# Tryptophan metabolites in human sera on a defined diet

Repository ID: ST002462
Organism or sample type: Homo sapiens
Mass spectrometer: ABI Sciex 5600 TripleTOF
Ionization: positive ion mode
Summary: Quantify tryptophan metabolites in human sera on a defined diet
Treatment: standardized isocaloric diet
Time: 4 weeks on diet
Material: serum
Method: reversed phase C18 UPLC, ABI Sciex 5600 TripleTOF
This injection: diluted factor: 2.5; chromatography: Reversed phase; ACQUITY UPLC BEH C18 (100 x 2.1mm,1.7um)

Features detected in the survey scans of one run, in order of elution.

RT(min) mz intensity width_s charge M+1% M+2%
6.40 138.067 1.2e2 39 - - -
6.40 95.057 7.6e1 18 - - -
6.44 215.150 6.1e2 7 - - -
6.44 175.050 5.9e2 9 - - -
6.44 179.124 5.5e2 11 - - -
6.44 313.180 4.5e2 18 - - -
6.44 279.123 2.9e2 14 - - -
6.44 300.178 2.9e2 16 - - -
6.44 282.309 2.7e2 11 - - -
6.44 146.073 2.7e2 7 - - -
6.44 277.133 2.6e2 11 - - -
6.44 209.138 2.4e2 21 - - -
6.44 156.981 2.3e2 30 - - -
6.44 279.189 2.2e2 23 - - -
6.44 108.089 1.9e2 9 - - -
6.44 140.001 1.7e2 25 - - -
6.44 237.193 1.7e2 23 - - -
6.44 187.078 1.6e2 69 - - -
6.44 175.129 1.4e2 18 - - -
6.44 305.190 1.4e2 28 - - -
6.44 110.970 1.3e2 30 - - -
6.44 132.077 1.3e2 25 - - -
6.44 187.114 1.2e2 9 - - -
6.44 241.276 1.2e2 7 - - -
6.44 265.134 1.2e2 18 - - -
6.44 240.120 1.1e2 11 - - -
6.44 271.291 1.1e2 18 - - -
6.44 96.052 9.7e1 48 - - -
6.44 129.982 7.9e1 18 - - -
6.44 141.081 6.6e1 16 - - -
6.48 190.952 2.4e2 32 - - -
6.48 84.003 1.3e2 30 - - -
6.48 234.116 1.1e2 23 - - -
6.48 53.847 9.1e1 32 - - -
6.52 211.154 5.8e2 11 - - -
6.52 97.974 4.5e2 30 - - -
6.52 205.107 4.4e2 23 - - -
6.52 208.964 3.8e2 18 - - -
6.52 153.105 3.5e2 11 - - -
6.52 220.203 3.4e2 14 - - -
6.52 341.133 2.6e2 30 - - -
6.52 142.980 2.3e2 9 - - -
6.52 166.102 2.3e2 14 - - -
6.52 392.332 2.0e2 14 - - -
6.52 145.969 1.9e2 11 - - -
6.52 253.208 1.9e2 23 - - -
6.52 236.964 1.9e2 14 - - -
6.52 107.094 1.8e2 18 - - -
6.52 153.141 1.7e2 11 - - -
6.52 131.979 1.5e2 14 - - -
6.52 275.916 1.5e2 30 - - -
6.52 158.018 1.4e2 51 - - -
6.52 141.103 1.4e2 48 - - -
6.52 293.167 1.3e2 14 - - -
6.52 317.190 1.3e2 11 - - -
6.52 123.127 1.2e2 11 - - -
6.52 143.046 1.2e2 28 - - -
6.52 168.085 7.1e1 21 - - -
6.52 257.275 7.1e1 23 - - -
6.52 113.116 7.0e1 25 - - -
6.56 219.144 6.3e2 9 - - -
6.56 171.014 4.0e2 7 - - -
6.56 127.086 7.8e1 25 - - -
6.56 101.948 7.8e1 16 - - -
6.56 56.015 4.0e1 16 - - -
6.60 335.162 4.8e2 37 - - -
6.60 186.974 3.9e2 18 - - -
6.60 249.138 3.6e2 18 - - -
6.60 100.965 3.3e2 18 - - -
6.60 251.152 2.9e2 16 - - -
6.60 141.000 2.8e2 14 - - -
6.60 140.106 2.6e2 23 - - -
6.60 155.096 2.5e2 14 - - -
6.60 167.932 2.3e2 12 - - -
6.60 135.056 2.1e2 23 - - -
6.60 130.097 1.8e2 18 - - -
6.60 109.074 1.7e2 21 - - -
6.60 161.027 1.6e2 30 - - -
6.60 110.017 1.5e2 28 - - -
6.60 144.078 1.4e2 39 - - -
6.60 211.118 1.4e2 37 - - -
6.60 207.160 1.4e2 16 - - -
6.60 111.054 1.4e2 18 - - -
6.60 172.116 1.4e2 25 - - -
6.60 132.015 1.4e2 14 - - -
6.60 93.077 1.3e2 14 - - -
6.60 153.069 1.2e2 18 - - -
6.60 371.360 1.2e2 21 - - -
6.60 175.994 1.2e2 32 - - -
6.60 102.020 1.1e2 37 - - -
6.60 152.084 1.1e2 28 - - -
6.60 171.096 1.1e2 25 - - -
6.60 154.103 1.0e2 14 - - -
6.60 132.974 9.8e1 14 - - -
6.60 163.127 9.0e1 21 - - -
6.60 99.956 7.8e1 39 - - -
6.60 177.072 7.5e1 28 - - -
6.60 155.017 5.3e1 39 - - -
6.63 125.106 2.7e2 9 - - -
6.63 69.998 1.5e2 28 - - -
6.63 61.011 9.5e1 32 - - -
6.63 133.040 6.3e1 34 - - -
6.63 112.086 5.1e1 37 - - -
6.63 79.005 4.6e1 25 - - -
6.63 108.970 4.0e1 32 - - -
6.67 87.951 1.8e2 9 - - -
6.67 277.136 9.1e1 16 - - -
6.67 135.957 8.5e1 21 - - -
6.71 109.110 6.0e2 9 - - -
6.71 193.103 3.2e2 11 - - -
6.71 179.087 3.2e2 11 - - -
6.71 126.974 2.7e2 39 - - -
6.71 151.089 2.2e2 14 - - -
6.71 126.066 9.2e1 41 - - -
6.71 138.000 6.1e1 44 - - -
6.71 114.074 5.8e1 16 - - -
6.71 85.001 5.6e1 48 - - -
6.71 72.086 4.8e1 60 - - -
6.71 67.058 3.4e1 18 - - -
6.75 227.047 6.2e2 9 - - -
6.75 347.241 6.2e2 14 - - -
6.75 325.258 3.4e2 14 - - -
6.75 245.100 2.1e2 7 - - -
6.75 279.149 2.1e2 16 - - -
6.75 225.134 1.9e2 30 - - -
6.75 221.178 1.5e2 18 - - -
6.75 237.136 1.4e2 9 - - -
6.75 144.116 1.4e2 62 - - -
6.75 156.119 1.4e2 21 - - -
6.75 271.181 1.3e2 14 - - -
6.75 172.995 1.2e2 23 - - -
6.75 210.137 1.2e2 14 - - -
6.75 206.137 1.2e2 16 - - -
6.75 169.140 1.1e2 18 - - -
6.75 372.142 1.0e2 28 - - -
6.75 230.123 1.0e2 16 - - -
6.75 158.096 9.1e1 30 - - -
6.75 115.949 8.8e1 16 - - -
6.75 239.151 8.4e1 11 - - -
6.75 178.140 7.5e1 25 - - -
6.75 383.335 7.1e1 23 - - -
6.75 121.074 7.0e1 14 - - -
6.75 182.979 6.7e1 28 - - -
6.75 138.988 5.9e1 18 - - -
6.79 183.119 5.7e2 16 - - -
6.79 137.109 2.8e2 18 - - -
6.79 208.151 1.9e2 14 - - -
6.79 119.096 1.8e2 18 - - -
6.79 185.135 1.5e2 16 - - -
6.79 165.106 1.2e2 32 - - -
6.79 85.947 7.3e1 60 - - -
6.79 170.134 5.9e1 39 - - -
6.79 118.949 4.4e1 21 - - -
6.83 64.001 8.5e1 21 - - -
6.83 82.018 7.2e1 9 - - -
6.86 139.124 6.0e2 14 - - -
6.86 121.112 5.1e2 11 - - -
6.86 267.150 2.9e2 25 - - -
6.86 227.150 1.4e2 18 - - -
6.86 279.123 1.3e2 9 - - -
6.86 93.077 7.7e1 12 - - -
6.86 243.142 7.4e1 30 - - -
6.86 311.180 7.4e1 21 - - -
6.98 273.196 4.5e2 16 1 21 -
6.98 193.103 1.6e2 9 - - -
6.98 197.099 1.1e2 14 - - -
6.98 251.212 1.0e2 30 - - -
6.98 102.962 4.4e1 28 - - -
7.02 310.236 3.1e2 11 - - -
7.02 241.095 7.7e1 11 - - -
7.02 155.097 6.2e1 14 - - -
7.02 74.942 4.7e1 34 - - -
7.02 143.095 4.5e1 16 - - -
7.02 86.066 4.4e1 21 - - -
7.02 57.938 2.9e1 21 - - -
7.06 131.061 2.0e2 9 - - -
7.06 149.058 1.3e2 9 - - -
7.06 253.205 9.1e1 16 - - -
7.06 177.108 8.0e1 11 - - -
7.06 110.969 7.2e1 25 - - -
7.06 257.167 5.5e1 11 - - -
7.06 265.134 5.0e1 11 - - -
7.06 392.332 4.1e1 18 - - -
7.06 141.082 3.8e1 18 - - -
7.09 153.142 3.3e2 11 - - -
7.09 199.114 1.8e2 30 - - -
7.09 135.128 1.3e2 11 - - -
7.09 236.192 1.1e2 16 - - -
7.09 158.168 8.2e1 14 - - -
7.09 171.014 8.0e1 21 - - -
7.09 281.168 7.8e1 11 - - -
7.09 168.084 7.7e1 14 - - -
7.09 237.135 6.9e1 14 - - -
7.09 275.195 6.7e1 11 - - -
7.09 156.116 4.8e1 18 - - -
7.09 161.111 4.2e1 23 - - -
7.09 185.944 3.3e1 16 - - -
7.09 174.099 3.2e1 21 - - -
7.13 391.275 2.6e2 18 - - -
7.13 188.089 2.4e2 16 - - -
